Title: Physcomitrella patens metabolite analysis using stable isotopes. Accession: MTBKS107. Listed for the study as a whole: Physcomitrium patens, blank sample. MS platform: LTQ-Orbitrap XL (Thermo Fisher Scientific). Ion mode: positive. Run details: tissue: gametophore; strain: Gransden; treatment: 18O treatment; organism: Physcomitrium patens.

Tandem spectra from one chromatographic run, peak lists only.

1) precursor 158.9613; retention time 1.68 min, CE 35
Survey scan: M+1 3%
- (97.059 100%)
- (100.996 3%)
- (107.126 8%)
- (115.048 19%)
- (117.039 32%)
- (118.042 8%)
- (129.000 8%)

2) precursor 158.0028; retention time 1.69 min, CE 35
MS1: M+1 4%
- (107.011 26%)
- (117.031 100%)

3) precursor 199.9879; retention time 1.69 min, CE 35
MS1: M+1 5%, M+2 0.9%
- (158.969 100%)

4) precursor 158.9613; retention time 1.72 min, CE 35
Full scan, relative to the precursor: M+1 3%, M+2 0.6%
- (97.056 100%)
- (107.028 12%)
- (115.143 16%)
- (117.020 44%)
- (118.049 8%)
- (128.991 8%)

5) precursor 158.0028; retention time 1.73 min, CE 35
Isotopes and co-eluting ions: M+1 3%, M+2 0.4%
- (107.059 28%)
- (117.028 100%)

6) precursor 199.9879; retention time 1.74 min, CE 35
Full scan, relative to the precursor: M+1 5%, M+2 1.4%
- (158.983 100%)

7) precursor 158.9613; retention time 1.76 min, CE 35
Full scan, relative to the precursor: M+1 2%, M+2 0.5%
- (97.010 100%)
- (107.037 11%)
- (114.963 18%)
- (117.012 39%)
- (118.015 8%)
- (129.027 8%)

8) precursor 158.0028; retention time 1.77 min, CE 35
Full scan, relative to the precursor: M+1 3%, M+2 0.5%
- (107.051 28%)
- (116.982 100%)

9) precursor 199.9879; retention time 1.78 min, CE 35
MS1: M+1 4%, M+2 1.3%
- (158.984 100%)

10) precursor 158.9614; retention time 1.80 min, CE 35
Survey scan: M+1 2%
- (97.046 100%)
- (107.042 13%)
- (114.952 19%)
- (117.002 45%)
- (118.012 9%)
- (129.003 8%)

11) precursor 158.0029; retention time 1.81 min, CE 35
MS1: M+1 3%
- (107.038 29%)
- (117.045 100%)

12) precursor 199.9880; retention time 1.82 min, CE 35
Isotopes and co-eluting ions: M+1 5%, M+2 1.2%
- (158.979 100%)

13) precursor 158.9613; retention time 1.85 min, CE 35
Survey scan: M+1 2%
- (97.035 100%)
- (101.054 3%)
- (107.062 10%)
- (114.937 18%)
- (117.034 35%)
- (118.012 8%)
- (128.938 8%)

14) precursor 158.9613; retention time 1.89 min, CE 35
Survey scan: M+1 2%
- (97.057 100%)
- (101.013 3%)
- (107.063 9%)
- (114.993 18%)
- (117.043 31%)
- (117.983 8%)
- (129.045 8%)

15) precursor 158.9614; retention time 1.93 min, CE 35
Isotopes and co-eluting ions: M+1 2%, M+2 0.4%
- (97.025 100%)
- (107.112 10%)
- (115.073 18%)
- (117.046 37%)
- (118.010 9%)
- (128.998 7%)

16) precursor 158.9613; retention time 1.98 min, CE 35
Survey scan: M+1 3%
- (97.038 100%)
- (101.058 3%)
- (107.068 12%)
- (114.929 20%)
- (117.037 42%)
- (117.997 8%)
- (128.969 8%)

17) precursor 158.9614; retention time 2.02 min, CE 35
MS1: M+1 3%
- (97.064 100%)
- (107.048 8%)
- (114.918 18%)
- (117.046 28%)
- (118.024 8%)
- (128.990 8%)

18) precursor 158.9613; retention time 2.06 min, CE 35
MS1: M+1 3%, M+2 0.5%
- (97.060 100%)
- (101.009 3%)
- (107.049 11%)
- (115.019 18%)
- (117.036 37%)
- (118.021 9%)
- (128.977 8%)

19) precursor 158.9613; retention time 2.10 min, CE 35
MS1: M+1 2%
- (97.029 100%)
- (107.032 7%)
- (114.956 19%)
- (117.017 25%)
- (118.073 9%)
- (128.976 8%)

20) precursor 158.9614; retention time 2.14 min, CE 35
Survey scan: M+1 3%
- (97.049 100%)
- (107.141 8%)
- (115.019 19%)
- (117.012 31%)
- (118.018 8%)
- (128.970 8%)

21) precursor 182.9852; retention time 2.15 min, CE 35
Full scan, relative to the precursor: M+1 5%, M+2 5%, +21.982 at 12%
- (139.105 5%)
- (142.006 100%)

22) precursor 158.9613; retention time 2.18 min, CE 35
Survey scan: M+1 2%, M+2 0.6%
- (97.025 100%)
- (107.026 9%)
- (114.957 19%)
- (117.021 31%)
- (118.023 8%)
- (129.094 8%)

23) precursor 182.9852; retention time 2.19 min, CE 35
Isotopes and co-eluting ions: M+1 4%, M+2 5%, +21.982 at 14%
- (139.103 5%)
- (141.968 100%)

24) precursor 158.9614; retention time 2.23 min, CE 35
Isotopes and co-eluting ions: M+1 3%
- (97.035 100%)
- (101.029 4%)
- (107.114 9%)
- (115.001 21%)
- (117.026 32%)
- (117.986 9%)
- (129.049 8%)

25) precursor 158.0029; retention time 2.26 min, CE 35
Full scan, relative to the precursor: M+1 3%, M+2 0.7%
- (107.054 28%)
- (117.012 100%)

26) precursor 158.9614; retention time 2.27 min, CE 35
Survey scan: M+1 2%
- (97.051 100%)
- (100.992 3%)
- (107.037 13%)
- (114.939 20%)
- (117.051 45%)
- (118.087 9%)
- (129.007 8%)

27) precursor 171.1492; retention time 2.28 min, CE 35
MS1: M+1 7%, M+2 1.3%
- (109.146 16%)
- (113.104 5%)
- (114.024 8%)
- (125.012 23%)
- (126.159 5%)
- (127.120 12%)
- (130.172 92%)
- (143.005 15%)
- (153.132 100%)
- (159.068 4%)

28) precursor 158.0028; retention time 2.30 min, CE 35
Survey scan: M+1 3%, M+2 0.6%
- (107.012 28%)
- (117.036 100%)

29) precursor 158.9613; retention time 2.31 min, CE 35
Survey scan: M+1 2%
- (97.028 100%)
- (101.056 3%)
- (107.059 11%)
- (115.015 19%)
- (117.014 44%)
- (118.018 10%)
- (129.051 8%)

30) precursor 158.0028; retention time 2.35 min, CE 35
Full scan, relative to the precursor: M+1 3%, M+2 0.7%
- (107.054 30%)
- (117.032 100%)

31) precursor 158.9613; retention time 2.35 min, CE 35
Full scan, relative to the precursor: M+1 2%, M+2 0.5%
- (97.000 100%)
- (101.064 3%)
- (107.009 9%)
- (115.005 21%)
- (116.991 29%)
- (118.006 9%)
- (128.984 8%)

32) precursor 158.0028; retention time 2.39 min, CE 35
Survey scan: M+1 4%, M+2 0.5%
- (107.041 29%)
- (117.015 100%)

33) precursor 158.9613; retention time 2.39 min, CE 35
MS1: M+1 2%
- (97.032 100%)
- (100.997 3%)
- (107.021 7%)
- (114.981 18%)
- (117.059 27%)
- (118.000 8%)
- (129.018 9%)

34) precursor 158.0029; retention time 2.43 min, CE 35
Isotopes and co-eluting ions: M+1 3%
- (107.008 30%)
- (117.027 100%)

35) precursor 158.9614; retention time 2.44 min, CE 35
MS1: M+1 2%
- (97.029 100%)
- (107.094 7%)
- (114.971 20%)
- (117.016 27%)
- (117.997 10%)
- (128.985 7%)

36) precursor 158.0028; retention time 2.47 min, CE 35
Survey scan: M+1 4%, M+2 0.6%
- (107.040 30%)
- (117.047 100%)

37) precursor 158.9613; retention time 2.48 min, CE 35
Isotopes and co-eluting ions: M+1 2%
- (97.019 100%)
- (100.910 4%)
- (107.012 10%)
- (114.944 20%)
- (117.022 32%)
- (118.010 10%)
- (128.962 8%)

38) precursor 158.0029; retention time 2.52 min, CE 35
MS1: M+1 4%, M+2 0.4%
- (107.040 30%)
- (117.021 100%)

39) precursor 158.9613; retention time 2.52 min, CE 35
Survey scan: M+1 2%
- (97.031 100%)
- (107.117 7%)
- (115.039 18%)
- (117.006 27%)
- (118.070 9%)
- (129.015 8%)

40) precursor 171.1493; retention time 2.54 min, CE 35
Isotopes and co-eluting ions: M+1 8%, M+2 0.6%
- (72.105 15%)
- (89.100 100%)
- (130.107 7%)
- (153.035 4%)

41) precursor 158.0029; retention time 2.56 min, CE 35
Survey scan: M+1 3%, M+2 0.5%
- (107.040 29%)
- (117.062 100%)

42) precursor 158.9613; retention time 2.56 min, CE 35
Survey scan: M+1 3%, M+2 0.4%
- (96.988 100%)
- (101.018 3%)
- (107.030 7%)
- (114.988 19%)
- (117.020 24%)
- (118.031 10%)
- (128.944 9%)

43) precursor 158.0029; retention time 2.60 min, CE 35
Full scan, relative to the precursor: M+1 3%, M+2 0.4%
- (107.028 31%)
- (117.034 100%)

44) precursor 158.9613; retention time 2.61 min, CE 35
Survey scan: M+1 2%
- (97.008 100%)
- (100.964 3%)
- (107.050 7%)
- (114.993 20%)
- (116.999 24%)
- (117.997 10%)
- (129.044 7%)

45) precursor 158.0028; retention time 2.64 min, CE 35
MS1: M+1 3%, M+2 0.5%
- (107.038 29%)
- (116.995 100%)

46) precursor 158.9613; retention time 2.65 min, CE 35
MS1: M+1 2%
- (97.061 100%)
- (107.034 7%)
- (114.931 21%)
- (117.018 26%)
- (118.004 11%)
- (129.031 9%)

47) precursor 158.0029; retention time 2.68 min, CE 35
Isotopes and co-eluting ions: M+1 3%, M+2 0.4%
- (95.058 4%)
- (97.016 56%)
- (107.083 30%)
- (115.087 9%)
- (117.030 100%)
- (118.093 6%)
- (129.055 5%)

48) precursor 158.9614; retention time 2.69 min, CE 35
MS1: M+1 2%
- (97.060 100%)
- (106.992 7%)
- (114.918 19%)
- (117.046 22%)
- (118.011 9%)
- (128.955 8%)

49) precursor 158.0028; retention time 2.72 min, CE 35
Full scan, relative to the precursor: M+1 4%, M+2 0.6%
- (95.047 3%)
- (97.031 55%)
- (107.017 29%)
- (115.056 10%)
- (117.046 100%)
- (118.073 6%)
- (129.013 5%)

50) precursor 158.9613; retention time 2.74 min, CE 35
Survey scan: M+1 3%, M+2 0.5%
- (96.999 100%)
- (101.054 4%)
- (107.079 7%)
- (114.928 21%)
- (116.996 24%)
- (117.997 11%)
- (129.033 8%)

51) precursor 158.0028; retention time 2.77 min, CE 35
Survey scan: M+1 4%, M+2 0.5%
- (95.057 3%)
- (97.032 50%)
- (107.015 28%)
- (115.024 8%)
- (117.056 100%)
- (117.995 5%)
- (128.943 4%)

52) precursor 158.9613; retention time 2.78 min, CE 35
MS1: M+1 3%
- (97.051 100%)
- (100.956 3%)
- (107.031 9%)
- (114.985 19%)
- (117.066 29%)
- (118.102 9%)
- (128.980 8%)

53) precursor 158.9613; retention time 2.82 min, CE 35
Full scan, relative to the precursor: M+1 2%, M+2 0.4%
- (97.020 100%)
- (107.073 9%)
- (115.096 18%)
- (116.986 32%)
- (118.043 10%)
- (129.054 8%)

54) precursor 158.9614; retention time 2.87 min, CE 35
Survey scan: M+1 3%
- (97.020 100%)
- (101.036 3%)
- (107.014 11%)
- (115.063 18%)
- (117.036 33%)
- (117.984 11%)
- (128.977 9%)

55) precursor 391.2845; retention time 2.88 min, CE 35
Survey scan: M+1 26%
- (149.051 100%)
- (167.068 21%)
- (259.881 3%)
- (279.077 23%)

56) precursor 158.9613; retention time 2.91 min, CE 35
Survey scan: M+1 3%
- (97.014 100%)
- (101.012 4%)
- (107.091 5%)
- (114.978 19%)
- (117.056 17%)
- (118.045 9%)
- (129.006 9%)

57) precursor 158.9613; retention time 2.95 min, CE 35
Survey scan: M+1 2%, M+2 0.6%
- (96.984 100%)
- (100.994 4%)
- (107.064 6%)
- (114.971 20%)
- (117.044 19%)
- (118.023 9%)
- (129.064 9%)

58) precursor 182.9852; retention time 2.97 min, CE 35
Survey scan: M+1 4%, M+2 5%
- (139.040 5%)
- (142.001 100%)

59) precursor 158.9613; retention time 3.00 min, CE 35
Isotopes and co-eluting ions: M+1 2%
- (97.057 100%)
- (107.062 5%)
- (115.023 17%)
- (117.004 17%)
- (118.048 10%)
- (128.988 8%)

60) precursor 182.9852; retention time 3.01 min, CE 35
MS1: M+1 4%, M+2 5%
- (139.090 5%)
- (141.995 100%)

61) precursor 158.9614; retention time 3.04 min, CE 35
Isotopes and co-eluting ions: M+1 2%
- (97.014 100%)
- (101.060 4%)
- (107.050 5%)
- (115.021 17%)
- (116.979 13%)
- (118.098 9%)
- (129.021 8%)

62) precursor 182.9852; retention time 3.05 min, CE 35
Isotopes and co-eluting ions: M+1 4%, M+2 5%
- (139.008 5%)
- (142.061 100%)

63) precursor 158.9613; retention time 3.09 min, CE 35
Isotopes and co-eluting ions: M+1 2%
- (97.015 100%)
- (101.014 3%)
- (107.021 5%)
- (114.931 20%)
- (117.021 14%)
- (118.020 12%)
- (128.965 7%)

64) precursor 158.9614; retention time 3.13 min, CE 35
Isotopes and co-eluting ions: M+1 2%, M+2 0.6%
- (97.035 100%)
- (107.089 7%)
- (114.997 19%)
- (117.078 23%)
- (118.045 9%)
- (128.942 9%)

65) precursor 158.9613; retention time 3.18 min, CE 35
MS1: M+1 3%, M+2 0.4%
- (97.017 100%)
- (100.944 3%)
- (107.048 7%)
- (114.985 21%)
- (117.039 25%)
- (118.090 11%)
- (129.013 9%)

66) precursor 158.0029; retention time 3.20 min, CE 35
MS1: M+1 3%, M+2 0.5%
- (95.122 3%)
- (97.044 48%)
- (107.038 29%)
- (115.012 9%)
- (117.023 100%)
- (118.097 4%)
- (129.040 4%)
- (139.069 4%)

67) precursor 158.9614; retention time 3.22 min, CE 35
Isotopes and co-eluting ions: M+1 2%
- (97.031 100%)
- (101.031 3%)
- (107.000 6%)
- (114.957 20%)
- (117.014 20%)
- (117.996 11%)
- (128.947 7%)

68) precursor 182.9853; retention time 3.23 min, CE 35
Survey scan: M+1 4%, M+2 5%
- (139.078 6%)
- (141.996 100%)

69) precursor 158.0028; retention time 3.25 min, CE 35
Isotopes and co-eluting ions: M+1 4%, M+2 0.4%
- (107.065 30%)
- (117.024 100%)

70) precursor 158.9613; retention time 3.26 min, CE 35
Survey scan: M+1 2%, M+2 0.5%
- (97.050 100%)
- (107.018 5%)
- (114.928 19%)
- (117.045 20%)
- (118.021 10%)
- (128.968 8%)

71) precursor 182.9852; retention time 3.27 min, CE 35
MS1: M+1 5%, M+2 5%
- (139.005 5%)
- (141.989 100%)

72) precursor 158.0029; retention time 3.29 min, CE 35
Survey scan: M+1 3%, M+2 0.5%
- (97.061 46%)
- (107.022 31%)
- (115.010 8%)
- (117.040 100%)
- (118.037 5%)
- (128.965 5%)

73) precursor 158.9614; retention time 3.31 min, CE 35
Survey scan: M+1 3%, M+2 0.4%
- (97.062 100%)
- (107.055 5%)
- (115.046 20%)
- (117.026 14%)
- (118.020 12%)
- (129.022 8%)

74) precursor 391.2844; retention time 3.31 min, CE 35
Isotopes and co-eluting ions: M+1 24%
- (149.032 100%)
- (167.102 24%)
- (278.312 5%)
- (279.047 32%)

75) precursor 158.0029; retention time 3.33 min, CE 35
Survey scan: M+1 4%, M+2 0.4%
- (97.048 47%)
- (107.045 32%)
- (115.044 8%)
- (117.018 100%)
- (118.082 5%)
- (128.980 4%)

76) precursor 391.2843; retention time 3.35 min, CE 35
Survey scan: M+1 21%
- (149.092 100%)
- (167.047 22%)
- (259.921 5%)
- (278.955 36%)

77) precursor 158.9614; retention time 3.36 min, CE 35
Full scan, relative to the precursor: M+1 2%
- (97.034 100%)
- (101.066 4%)
- (107.024 3%)
- (114.996 21%)
- (116.989 10%)
- (117.997 11%)
- (129.060 9%)

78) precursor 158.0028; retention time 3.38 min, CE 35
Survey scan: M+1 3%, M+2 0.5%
- (95.130 3%)
- (97.069 48%)
- (107.038 30%)
- (114.993 8%)
- (117.038 100%)
- (118.002 5%)
- (128.966 5%)
- (138.989 3%)

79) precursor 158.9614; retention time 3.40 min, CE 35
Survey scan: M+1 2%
- (97.033 100%)
- (101.106 4%)
- (107.028 6%)
- (115.082 18%)
- (117.050 18%)
- (118.091 10%)
- (129.021 8%)

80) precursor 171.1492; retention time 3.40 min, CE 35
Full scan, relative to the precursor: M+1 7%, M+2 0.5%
- (89.114 100%)
- (130.099 3%)
- (153.135 5%)

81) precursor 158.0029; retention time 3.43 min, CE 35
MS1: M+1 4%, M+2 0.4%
- (107.039 32%)
- (116.979 100%)

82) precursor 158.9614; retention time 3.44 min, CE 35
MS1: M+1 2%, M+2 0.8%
- (97.021 100%)
- (101.047 3%)
- (107.059 3%)
- (115.019 17%)
- (117.012 12%)
- (117.998 10%)
- (129.018 8%)

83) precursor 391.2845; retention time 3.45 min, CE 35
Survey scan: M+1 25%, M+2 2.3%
- (149.056 100%)
- (167.085 28%)
- (259.898 3%)
- (279.089 24%)

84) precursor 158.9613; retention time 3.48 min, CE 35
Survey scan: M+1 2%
- (97.032 100%)
- (101.077 3%)
- (107.012 6%)
- (114.994 18%)
- (117.028 18%)
- (117.977 10%)
- (129.057 8%)

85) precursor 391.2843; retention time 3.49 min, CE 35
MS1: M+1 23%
- (149.059 100%)
- (167.006 23%)
- (259.739 4%)
- (278.994 29%)

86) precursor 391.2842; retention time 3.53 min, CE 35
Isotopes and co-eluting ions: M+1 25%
- (149.154 100%)
- (167.107 23%)
- (259.841 5%)
- (279.116 21%)

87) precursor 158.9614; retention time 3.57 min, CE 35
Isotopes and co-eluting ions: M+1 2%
- (97.011 100%)
- (106.996 6%)
- (115.094 18%)
- (116.985 13%)
- (118.030 10%)
- (129.002 9%)

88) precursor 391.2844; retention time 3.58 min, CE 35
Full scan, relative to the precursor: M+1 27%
- (149.097 100%)
- (167.089 21%)
- (259.901 6%)
- (279.063 31%)

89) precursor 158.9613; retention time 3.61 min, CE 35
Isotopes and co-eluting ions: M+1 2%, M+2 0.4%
- (97.066 100%)
- (107.036 8%)
- (115.025 18%)
- (117.058 26%)
- (117.989 7%)
- (128.989 7%)

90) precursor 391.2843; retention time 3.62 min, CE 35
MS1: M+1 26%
- (149.071 100%)
- (167.058 21%)
- (260.222 10%)
- (279.069 28%)

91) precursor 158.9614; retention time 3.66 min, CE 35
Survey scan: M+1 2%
- (97.027 100%)
- (100.958 4%)
- (107.092 6%)
- (115.012 21%)
- (117.010 18%)
- (118.027 13%)
- (129.061 8%)

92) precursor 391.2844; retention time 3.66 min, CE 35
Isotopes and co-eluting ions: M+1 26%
- (149.069 100%)
- (167.043 23%)
- (278.833 33%)

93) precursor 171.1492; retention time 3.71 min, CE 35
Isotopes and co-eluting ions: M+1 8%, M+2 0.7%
- (72.103 100%)
- (113.100 3%)
- (125.070 4%)
- (129.077 6%)
- (130.163 20%)
- (142.989 10%)
- (150.103 4%)
- (153.140 35%)
- (155.835 4%)

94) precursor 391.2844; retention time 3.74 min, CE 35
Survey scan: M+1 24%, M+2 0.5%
- (149.124 100%)
- (167.094 22%)
- (278.947 29%)

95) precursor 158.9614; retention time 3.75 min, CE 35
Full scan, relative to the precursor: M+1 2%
- (97.033 100%)
- (107.019 4%)
- (115.008 18%)
- (117.010 14%)
- (118.093 13%)
- (128.998 8%)

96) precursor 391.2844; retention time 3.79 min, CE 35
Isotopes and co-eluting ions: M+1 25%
- (149.145 100%)
- (167.125 22%)
- (278.989 31%)

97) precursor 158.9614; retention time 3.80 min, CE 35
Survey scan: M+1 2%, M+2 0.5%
- (97.044 100%)
- (107.030 5%)
- (114.931 21%)
- (117.068 17%)
- (117.995 11%)
- (129.053 9%)

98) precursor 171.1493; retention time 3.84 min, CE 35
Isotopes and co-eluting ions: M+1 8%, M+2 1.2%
- (83.076 7%)
- (93.048 9%)
- (109.118 7%)
- (125.129 10%)
- (130.053 38%)
- (135.173 20%)
- (141.050 7%)
- (143.025 20%)
- (149.813 8%)
- (153.183 100%)

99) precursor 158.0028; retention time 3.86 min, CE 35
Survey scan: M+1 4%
- (97.042 40%)
- (107.049 31%)
- (115.032 7%)
- (117.004 100%)
- (118.029 5%)
- (128.959 4%)
- (139.059 7%)

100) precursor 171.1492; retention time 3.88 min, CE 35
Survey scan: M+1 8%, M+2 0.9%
- (89.115 100%)
- (153.115 5%)
